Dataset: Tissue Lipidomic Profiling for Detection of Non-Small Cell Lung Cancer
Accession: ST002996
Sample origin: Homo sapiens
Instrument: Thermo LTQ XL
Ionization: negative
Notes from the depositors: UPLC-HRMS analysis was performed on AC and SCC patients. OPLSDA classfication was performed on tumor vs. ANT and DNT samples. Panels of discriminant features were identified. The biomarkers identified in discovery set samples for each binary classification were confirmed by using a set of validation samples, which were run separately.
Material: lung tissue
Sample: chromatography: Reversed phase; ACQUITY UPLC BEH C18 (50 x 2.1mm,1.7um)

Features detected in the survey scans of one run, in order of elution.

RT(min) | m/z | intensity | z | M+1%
6.65 | 121.003 | 1.1e5 | - | -
6.65 | 106.040 | 1.0e5 | - | -
6.65 | 229.025 | 8.6e4 | - | -
6.65 | 209.066 | 8.4e4 | - | -
6.67 | 689.560 | 1.8e5 | 1 | 66
6.67 | 769.556 | 1.0e5 | - | -
6.69 | 885.644 | 3.9e5 | - | -
6.69 | 862.595 | 2.5e5 | 1 | 56
6.69 | 734.535 | 2.1e5 | - | -
6.69 | 195.030 | 9.8e4 | - | -
6.69 | 234.042 | 6.3e4 | - | -
6.71 | 585.485 | 3.6e5 | - | -
6.71 | 169.015 | 1.4e5 | - | -
6.71 | 873.553 | 7.5e4 | - | -
6.73 | 688.492 | 4.1e5 | 1 | 54
6.73 | 600.521 | 1.2e5 | - | -
6.73 | 953.540 | 1.1e5 | - | -
6.73 | 708.499 | 8.3e4 | - | -
6.73 | 187.132 | 6.0e4 | - | -
6.75 | 636.482 | 2.5e5 | - | -
6.75 | 558.466 | 1.9e5 | 1 | 42
6.75 | 186.881 | 9.7e4 | - | -
6.75 | 125.023 | 6.9e4 | - | -
6.75 | 198.030 | 6.8e4 | - | -
6.77 | 1089.635 | 2.4e5 | 1 | 56
6.77 | 183.030 | 1.7e5 | - | -
6.77 | 586.488 | 1.5e5 | - | -
6.77 | 117.019 | 1.2e5 | - | -
6.77 | 782.502 | 7.6e4 | - | -
6.77 | 792.533 | 7.4e4 | - | -
6.80 | 796.551 | 1.6e5 | - | -
6.80 | 601.524 | 9.4e4 | - | -
6.82 | 767.533 | 2.1e5 | - | -
6.84 | 937.584 | 9.6e4 | - | -
6.86 | 931.603 | 1.6e5 | - | -
6.86 | 697.502 | 9.5e4 | - | -
6.86 | 957.619 | 8.7e4 | - | -
6.86 | 186.113 | 8.3e4 | - | -
6.86 | 908.634 | 7.3e4 | - | -
6.87 | 768.554 | 2.1e5 | - | -
6.87 | 193.385 | 6.3e4 | - | -
6.89 | 696.498 | 1.2e5 | - | -
6.89 | 582.508 | 1.0e5 | - | -
6.89 | 979.614 | 9.0e4 | - | -
6.91 | 594.511 | 1.4e5 | 1 | 51
6.91 | 129.054 | 9.5e4 | - | -
6.91 | 921.535 | 8.4e4 | - | -
6.91 | 907.624 | 7.7e4 | - | -
6.91 | 115.039 | 7.2e4 | - | -
6.91 | 213.041 | 7.1e4 | - | -
6.91 | 758.534 | 6.3e4 | - | -
6.93 | 955.615 | 4.1e5 | 1 | 58
6.93 | 197.066 | 1.0e5 | - | -
6.93 | 117.018 | 9.8e4 | - | -
6.93 | 200.046 | 7.5e4 | - | -
6.93 | 704.526 | 6.6e4 | - | -
6.93 | 211.025 | 6.5e4 | - | -
6.95 | 838.549 | 4.7e5 | 1 | 20
6.95 | 890.570 | 1.2e5 | - | -
6.95 | 599.509 | 1.1e5 | - | -
6.95 | 810.452 | 9.8e4 | - | -
6.95 | 191.035 | 6.7e4 | - | -
6.97 | 1115.650 | 1.5e5 | 1 | 66
6.97 | 773.609 | 1.1e5 | - | -
6.97 | 857.603 | 7.4e4 | - | -
6.97 | 552.500 | 7.4e4 | - | -
6.97 | 377.086 | 7.0e4 | - | -
6.97 | 255.233 | 6.2e4 | - | -
6.99 | 132.019 | 4.4e5 | - | -
6.99 | 237.041 | 6.0e4 | - | -
7.01 | 316.739 | 2.1e5 | - | -
7.01 | 793.608 | 1.4e5 | - | -
7.01 | 615.496 | 9.2e4 | - | -
7.01 | 205.051 | 7.5e4 | - | -
7.03 | 598.506 | 2.8e5 | - | -
7.03 | 736.551 | 1.9e5 | 1 | 39
7.03 | 208.026 | 5.9e4 | - | -
7.05 | 865.561 | 1.4e5 | - | -
7.05 | 163.014 | 9.5e4 | - | -
7.05 | 255.844 | 8.5e4 | - | -
7.05 | 532.926 | 7.6e4 | - | -
7.07 | 231.931 | 4.7e5 | - | -
7.07 | 760.549 | 3.0e5 | - | -
7.07 | 1090.639 | 1.4e5 | - | -
7.09 | 866.595 | 1.2e5 | - | -
7.09 | 896.577 | 1.1e5 | - | -
7.09 | 592.482 | 7.7e4 | - | -
7.09 | 865.600 | 7.3e4 | - | -
7.11 | 242.176 | 1.2e5 | - | -
7.11 | 450.351 | 1.0e5 | - | -
7.11 | 159.019 | 9.5e4 | - | -
7.11 | 115.039 | 6.6e4 | - | -
7.11 | 260.058 | 6.0e4 | - | -
7.13 | 588.477 | 6.3e4 | - | -
7.15 | 825.563 | 2.8e5 | - | -
7.15 | 226.036 | 9.3e4 | - | -
7.15 | 880.569 | 6.4e4 | - | -
7.16 | 677.552 | 1.9e5 | 1 | 58
7.16 | 195.067 | 8.2e4 | - | -
7.16 | 663.565 | 7.6e4 | - | -
7.16 | 134.046 | 7.1e4 | - | -
7.16 | 136.998 | 6.1e4 | - | -
7.16 | 308.984 | 5.6e4 | - | -
7.18 | 313.239 | 6.3e4 | - | -
7.18 | 224.023 | 6.2e4 | - | -
7.18 | 218.046 | 5.9e4 | - | -
7.20 | 193.023 | 1.7e5 | - | -
7.20 | 591.478 | 1.3e5 | - | -
7.20 | 269.212 | 6.3e4 | - | -
7.22 | 661.558 | 4.3e5 | 1 | 51
7.22 | 187.941 | 2.4e5 | - | -
7.22 | 871.571 | 1.1e5 | - | -
7.22 | 215.837 | 9.6e4 | - | -
7.22 | 752.561 | 8.8e4 | - | -
7.22 | 166.040 | 6.2e4 | - | -
7.24 | 182.035 | 2.5e5 | - | -
7.24 | 922.603 | 8.6e4 | - | -
7.24 | 360.715 | 7.7e4 | - | -
7.24 | 186.066 | 6.7e4 | - | -
7.24 | 185.035 | 6.4e4 | - | -
7.26 | 754.540 | 3.4e5 | 1 | 47
7.26 | 808.513 | 1.5e5 | - | -
7.26 | 459.060 | 1.1e5 | - | -
7.26 | 132.055 | 1.0e5 | - | -
7.26 | 339.200 | 8.6e4 | - | -
7.26 | 784.549 | 8.4e4 | 1 | 62
7.26 | 139.014 | 6.0e4 | - | -
7.28 | 805.560 | 4.8e5 | 1 | 29
7.28 | 125.023 | 8.5e4 | - | -
7.28 | 362.714 | 7.8e4 | - | -
7.28 | 173.035 | 6.4e4 | - | -
7.28 | 163.050 | 6.4e4 | - | -
7.28 | 196.051 | 6.1e4 | - | -
7.30 | 271.228 | 9.8e4 | - | -
7.30 | 193.051 | 9.1e4 | - | -
7.30 | 134.046 | 7.3e4 | - | -
7.30 | 274.073 | 5.8e4 | - | -
7.30 | 699.497 | 5.6e4 | - | -
7.32 | 649.557 | 8.5e4 | - | -
7.32 | 884.570 | 8.3e4 | - | -
7.32 | 162.030 | 7.3e4 | - | -
7.34 | 762.564 | 3.2e5 | 1 | 64
7.34 | 109.039 | 1.7e5 | - | -
7.34 | 265.073 | 1.0e5 | - | -
7.34 | 819.520 | 1.0e5 | - | -
7.34 | 318.737 | 9.5e4 | - | -
7.34 | 865.617 | 9.0e4 | - | -
7.34 | 897.586 | 7.9e4 | - | -
7.34 | 756.550 | 6.1e4 | - | -
7.36 | 225.061 | 1.4e5 | - | -
7.36 | 219.045 | 1.1e5 | - | -
7.36 | 147.055 | 7.7e4 | - | -
7.36 | 239.057 | 5.8e4 | - | -
7.38 | 130.040 | 1.7e5 | - | -
7.38 | 148.050 | 1.4e5 | - | -
7.38 | 147.030 | 1.0e5 | - | -
7.38 | 120.055 | 7.4e4 | - | -
7.38 | 199.062 | 6.5e4 | - | -
7.38 | 136.862 | 6.1e4 | - | -
7.38 | 792.596 | 5.6e4 | - | -
7.40 | 842.590 | 1.7e5 | 1 | 47
7.40 | 825.553 | 1.3e5 | - | -
7.40 | 207.067 | 1.1e5 | - | -
7.40 | 698.911 | 1.1e5 | - | -
7.40 | 870.550 | 9.1e4 | - | -
7.40 | 171.066 | 8.8e4 | - | -
7.40 | 157.040 | 8.6e4 | - | -
7.42 | 157.051 | 1.5e5 | - | -
7.42 | 221.046 | 1.3e5 | - | -
7.42 | 768.554 | 1.1e5 | 1 | 55
7.42 | 158.081 | 1.1e5 | - | -
7.42 | 106.040 | 1.0e5 | - | -
7.42 | 120.019 | 8.9e4 | - | -
7.42 | 784.550 | 8.1e4 | - | -
7.42 | 152.034 | 7.6e4 | - | -
7.42 | 123.019 | 6.7e4 | - | -
7.42 | 892.571 | 6.6e4 | - | -
7.42 | 160.998 | 5.6e4 | - | -
7.42 | 206.046 | 5.6e4 | - | -
7.43 | 864.611 | 1.8e5 | - | -
7.43 | 183.066 | 7.9e4 | - | -
7.43 | 191.010 | 7.6e4 | - | -
7.43 | 205.035 | 7.2e4 | - | -
7.43 | 210.030 | 6.8e4 | - | -
7.43 | 819.586 | 6.3e4 | - | -
7.43 | 255.233 | 5.9e4 | - | -
7.43 | 135.055 | 5.8e4 | - | -
7.45 | 856.599 | 5.1e5 | 1 | 20
7.45 | 233.046 | 6.7e4 | - | -
7.45 | 162.066 | 6.0e4 | - | -
7.45 | 372.140 | 6.0e4 | - | -
7.45 | 191.028 | 5.7e4 | - | -
7.47 | 789.539 | 4.7e5 | - | -
7.47 | 880.606 | 4.5e5 | - | -
7.47 | 156.030 | 7.3e4 | - | -
7.47 | 180.030 | 6.4e4 | - | -
7.47 | 191.107 | 6.4e4 | - | -
7.47 | 185.081 | 6.1e4 | - | -
7.49 | 226.801 | 2.4e5 | - | -
7.49 | 323.079 | 1.4e5 | - | -
